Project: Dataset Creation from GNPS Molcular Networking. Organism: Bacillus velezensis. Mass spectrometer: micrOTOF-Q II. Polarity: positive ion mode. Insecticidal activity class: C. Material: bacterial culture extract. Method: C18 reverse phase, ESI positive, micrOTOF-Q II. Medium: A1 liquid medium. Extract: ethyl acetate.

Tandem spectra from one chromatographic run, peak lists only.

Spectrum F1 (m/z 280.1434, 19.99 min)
<pre>
- mz:91.062; ab:10000
- mz:105.065; ab:3613
- mz:108.070; ab:2169
- mz:109.072; ab:5421
- mz:115.053; ab:4458
- mz:117.065; ab:6264
- mz:117.937; ab:1927
- mz:121.033; ab:4699
- mz:130.066; ab:3132
- mz:167.051; ab:5421
- mz:261.186; ab:4338
- mz:263.101; ab:3373
- mz:278.125; ab:2891
</pre>

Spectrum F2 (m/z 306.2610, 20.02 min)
<pre>
- mz:105.040; ab:2866
- mz:106.059; ab:2357
- mz:107.071; ab:1720
- mz:109.097; ab:2803
- mz:115.050; ab:4714
- mz:121.099; ab:1656
- mz:140.055; ab:2229
- mz:145.128; ab:10000
- mz:146.067; ab:2676
- mz:264.129; ab:2421
- mz:265.135; ab:3884
- mz:293.091; ab:3950
- mz:304.100; ab:3440
- mz:304.308; ab:2166
</pre>

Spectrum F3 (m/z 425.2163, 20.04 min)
<pre>
- mz:105.070; ab:2441
- mz:119.087; ab:545
- mz:272.128; ab:645
- mz:280.145; ab:10000
- mz:281.142; ab:2194
- mz:293.063; ab:843
- mz:308.131; ab:2539
- mz:335.244; ab:607
- mz:356.150; ab:768
- mz:371.240; ab:768
- mz:373.296; ab:620
- mz:374.269; ab:991
- mz:409.138; ab:620
- mz:425.210; ab:3271
</pre>

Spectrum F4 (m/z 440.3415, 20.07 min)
<pre>
- mz:93.065; ab:533
- mz:95.081; ab:705
- mz:105.067; ab:827
- mz:107.081; ab:684
- mz:119.081; ab:729
- mz:309.261; ab:2314
- mz:310.256; ab:567
- mz:327.262; ab:1392
- mz:345.280; ab:480
- mz:351.300; ab:1172
- mz:369.291; ab:10000
- mz:370.292; ab:2434
- mz:387.300; ab:5317
- mz:388.313; ab:1305
</pre>

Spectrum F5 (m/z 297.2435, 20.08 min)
<pre>
- mz:94.076; ab:5122
- mz:95.083; ab:4512
- mz:96.091; ab:4878
- mz:107.082; ab:10000
- mz:109.081; ab:5122
- mz:111.061; ab:6343
- mz:117.052; ab:5000
- mz:123.113; ab:5854
- mz:125.091; ab:5366
- mz:136.128; ab:5244
- mz:148.104; ab:4634
- mz:261.184; ab:4634
- mz:278.186; ab:5244
- mz:285.093; ab:7197
</pre>

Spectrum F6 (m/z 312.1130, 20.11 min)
<pre>
- mz:96.089; ab:259
- mz:109.061; ab:259
- mz:117.048; ab:291
- mz:125.088; ab:291
- mz:128.050; ab:234
- mz:140.051; ab:1719
- mz:167.054; ab:253
- mz:214.063; ab:303
- mz:265.179; ab:265
- mz:266.176; ab:486
- mz:267.187; ab:449
- mz:281.072; ab:632
- mz:295.151; ab:240
- mz:312.111; ab:10000
</pre>

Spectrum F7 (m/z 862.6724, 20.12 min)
<pre>
- mz:310.258; ab:5366
- mz:369.284; ab:9863
- mz:370.303; ab:5781
- mz:387.304; ab:6328
- mz:388.309; ab:7202
- mz:440.342; ab:10000
- mz:441.361; ab:7476
- mz:442.331; ab:6699
- mz:443.239; ab:4036
- mz:445.284; ab:5229
- mz:525.220; ab:4358
- mz:579.270; ab:5044
- mz:846.652; ab:5962
- mz:847.668; ab:5186
</pre>

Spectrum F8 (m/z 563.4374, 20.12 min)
<pre>
- mz:102.088; ab:1899
- mz:119.085; ab:1082
- mz:321.255; ab:1022
- mz:439.279; ab:1226
- mz:465.281; ab:2874
- mz:466.278; ab:3149
- mz:486.269; ab:2091
- mz:504.278; ab:1190
- mz:527.422; ab:8594
- mz:528.416; ab:3462
- mz:545.424; ab:10000
- mz:546.434; ab:2296
- mz:561.342; ab:1454
- mz:563.433; ab:6528
</pre>

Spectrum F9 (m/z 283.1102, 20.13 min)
<pre>
- mz:103.058; ab:842
- mz:115.052; ab:1362
- mz:122.009; ab:1042
- mz:128.055; ab:1042
- mz:140.059; ab:1362
- mz:145.099; ab:1202
- mz:154.066; ab:1503
- mz:167.054; ab:1243
- mz:169.086; ab:842
- mz:181.074; ab:762
- mz:267.020; ab:1564
- mz:269.092; ab:10000
- mz:270.094; ab:4509
- mz:281.047; ab:1022
</pre>

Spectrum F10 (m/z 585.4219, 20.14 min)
<pre>
- mz:105.081; ab:608
- mz:107.090; ab:754
- mz:133.120; ab:586
- mz:343.078; ab:574
- mz:359.205; ab:743
- mz:371.214; ab:687
- mz:381.092; ab:608
- mz:440.329; ab:574
- mz:445.182; ab:665
- mz:503.297; ab:653
- mz:521.285; ab:665
- mz:526.249; ab:1881
- mz:527.258; ab:856
- mz:585.423; ab:10000
</pre>

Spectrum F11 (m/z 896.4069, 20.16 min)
<pre>
- mz:157.080; ab:2539
- mz:367.128; ab:10000
- mz:382.240; ab:2954
- mz:453.163; ab:5854
- mz:459.356; ab:2332
- mz:470.260; ab:2539
- mz:471.145; ab:2954
- mz:517.228; ab:2383
- mz:519.243; ab:3162
- mz:532.152; ab:2642
- mz:539.198; ab:4612
- mz:557.230; ab:2383
- mz:586.272; ab:3472
- mz:587.268; ab:3057
</pre>

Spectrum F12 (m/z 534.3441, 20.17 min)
<pre>
- mz:121.098; ab:838
- mz:365.330; ab:1064
- mz:383.330; ab:2300
- mz:384.328; ab:853
- mz:401.339; ab:4629
- mz:402.343; ab:1334
- mz:454.380; ab:2004
- mz:455.386; ab:820
- mz:463.289; ab:10000
- mz:464.297; ab:2820
- mz:465.289; ab:860
- mz:481.297; ab:5786
- mz:482.303; ab:1927
- mz:532.386; ab:623
</pre>
